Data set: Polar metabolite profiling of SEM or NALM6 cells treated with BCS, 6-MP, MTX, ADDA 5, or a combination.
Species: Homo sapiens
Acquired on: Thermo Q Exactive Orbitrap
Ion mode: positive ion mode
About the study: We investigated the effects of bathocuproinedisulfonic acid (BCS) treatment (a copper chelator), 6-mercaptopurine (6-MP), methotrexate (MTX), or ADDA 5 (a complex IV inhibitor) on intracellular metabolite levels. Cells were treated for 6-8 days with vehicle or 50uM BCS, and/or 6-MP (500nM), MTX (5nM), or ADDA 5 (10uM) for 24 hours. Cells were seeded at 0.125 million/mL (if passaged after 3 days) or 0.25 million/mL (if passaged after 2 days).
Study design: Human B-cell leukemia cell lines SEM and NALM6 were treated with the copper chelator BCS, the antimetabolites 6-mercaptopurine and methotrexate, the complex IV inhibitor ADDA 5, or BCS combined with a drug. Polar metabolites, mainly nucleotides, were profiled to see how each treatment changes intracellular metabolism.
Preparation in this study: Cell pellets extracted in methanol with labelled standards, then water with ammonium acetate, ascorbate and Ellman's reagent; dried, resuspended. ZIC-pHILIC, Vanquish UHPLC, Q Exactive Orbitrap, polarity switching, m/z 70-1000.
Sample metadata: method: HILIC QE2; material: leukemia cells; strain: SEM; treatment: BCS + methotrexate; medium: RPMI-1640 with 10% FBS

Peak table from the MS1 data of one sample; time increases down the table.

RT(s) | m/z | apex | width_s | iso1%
418 | 194.118 | 1.3e5 | 57 | -
420 | 161.092 | 4.3e5 | 31 | -
420 | 200.103 | 3.3e5 | 51 | -
420 | 381.150 | 1.7e5 | 18 | -
420 | 90.091 | 1.7e5 | 15 | -
420 | 214.119 | 1.5e5 | 18 | -
420 | 320.078 | 1.4e5 | 15 | -
420 | 461.358 | 1.2e5 | 28 | -
421 | 339.129 | 7.4e5 | 37 | 17
421 | 292.114 | 3.3e5 | 15 | -
421 | 180.066 | 1.1e5 | 7 | -
423 | 299.086 | 4.2e5 | 26 | -
423 | 120.061 | 3.2e5 | 10 | -
423 | 413.141 | 2.4e5 | 15 | -
423 | 113.107 | 1.9e5 | 15 | -
423 | 408.971 | 1.4e5 | 15 | -
423 | 224.039 | 1.4e5 | 12 | -
423 | 267.059 | 1.1e5 | 7 | -
423 | 310.124 | 1.1e5 | 7 | -
424 | 77.091 | 1.3e6 | 22 | -
424 | 327.082 | 3.5e5 | 26 | -
424 | 367.134 | 2.1e5 | 18 | -
424 | 196.108 | 1.8e5 | 18 | -
424 | 132.095 | 1.6e5 | 12 | -
424 | 133.061 | 1.5e5 | 12 | -
424 | 481.139 | 1.2e5 | 13 | -
424 | 279.118 | 1.2e5 | 13 | -
424 | 89.060 | 1.2e5 | 12 | -
426 | 396.161 | 3.0e5 | 13 | -
426 | 146.165 | 2.3e5 | 9 | -
426 | 167.049 | 1.5e5 | 19 | -
427 | 103.039 | 1.3e6 | 26 | -
427 | 295.053 | 8.8e5 | 12 | -
427 | 383.101 | 7.2e5 | 16 | -
427 | 72.081 | 6.5e5 | 23 | -
427 | 85.028 | 5.2e5 | 35 | -
427 | 393.150 | 5.0e5 | 9 | -
427 | 224.103 | 3.5e5 | 28 | -
427 | 181.029 | 2.6e5 | 29 | -
427 | 288.119 | 2.2e5 | 61 | -
427 | 246.181 | 2.0e5 | 13 | -
427 | 247.109 | 1.9e5 | 10 | -
427 | 124.024 | 1.8e5 | 26 | -
427 | 235.108 | 1.6e5 | 10 | -
427 | 309.070 | 1.6e5 | 16 | -
427 | 310.111 | 1.3e5 | 55 | -
427 | 288.203 | 1.2e5 | 13 | -
427 | 721.506 | 1.1e5 | 45 | -
429 | 165.051 | 1.0e6 | 28 | -
429 | 409.085 | 6.4e5 | 19 | -
429 | 120.069 | 3.3e5 | 15 | -
429 | 350.059 | 2.6e5 | 15 | -
429 | 140.002 | 1.6e5 | 19 | -
429 | 156.102 | 1.3e5 | 12 | -
430 | 205.118 | 6.7e5 | 15 | -
430 | 323.087 | 4.9e5 | 13 | -
430 | 504.071 | 4.2e5 | 13 | -
430 | 196.028 | 2.1e5 | 10 | -
430 | 423.150 | 2.0e5 | 13 | -
430 | 173.201 | 1.4e5 | 38 | -
432 | 286.103 | 1.4e6 | 12 | -
432 | 242.113 | 1.0e6 | 13 | -
432 | 230.186 | 1.0e6 | 10 | -
432 | 227.066 | 8.9e5 | 13 | -
432 | 278.075 | 8.0e5 | 13 | -
432 | 298.053 | 7.9e5 | 12 | -
432 | 160.133 | 6.7e5 | 19 | -
432 | 297.108 | 6.6e5 | 15 | -
432 | 261.144 | 4.8e5 | 10 | -
432 | 521.098 | 4.7e5 | 13 | -
432 | 167.101 | 4.7e5 | 13 | -
432 | 772.067 | 4.6e5 | 9 | -
432 | 328.113 | 4.5e5 | 16 | -
432 | 370.124 | 4.4e5 | 18 | -
432 | 316.113 | 4.2e5 | 12 | -
432 | 255.061 | 3.5e5 | 13 | -
432 | 267.097 | 2.9e5 | 23 | -
432 | 151.087 | 2.8e5 | 13 | -
432 | 258.108 | 2.7e5 | 16 | -
432 | 453.161 | 2.5e5 | 10 | -
432 | 330.129 | 2.0e5 | 38 | -
432 | 295.092 | 2.0e5 | 15 | -
432 | 310.103 | 1.8e5 | 9 | -
432 | 324.119 | 1.7e5 | 16 | -
432 | 240.098 | 1.7e5 | 87 | -
433 | 361.124 | 1.4e6 | 15 | 22
433 | 386.119 | 1.2e6 | 12 | 20
433 | 297.069 | 8.0e5 | 16 | -
433 | 308.097 | 6.6e5 | 13 | -
433 | 325.064 | 5.5e5 | 12 | -
433 | 268.092 | 5.4e5 | 13 | -
433 | 201.051 | 5.3e5 | 12 | -
433 | 228.098 | 4.5e5 | 23 | -
433 | 319.113 | 4.4e5 | 13 | -
433 | 322.103 | 4.2e5 | 50 | -
433 | 441.161 | 4.1e5 | 18 | -
433 | 447.136 | 4.0e5 | 10 | -
433 | 384.103 | 3.8e5 | 16 | -
433 | 296.087 | 3.5e5 | 12 | -
433 | 388.134 | 3.5e5 | 13 | -
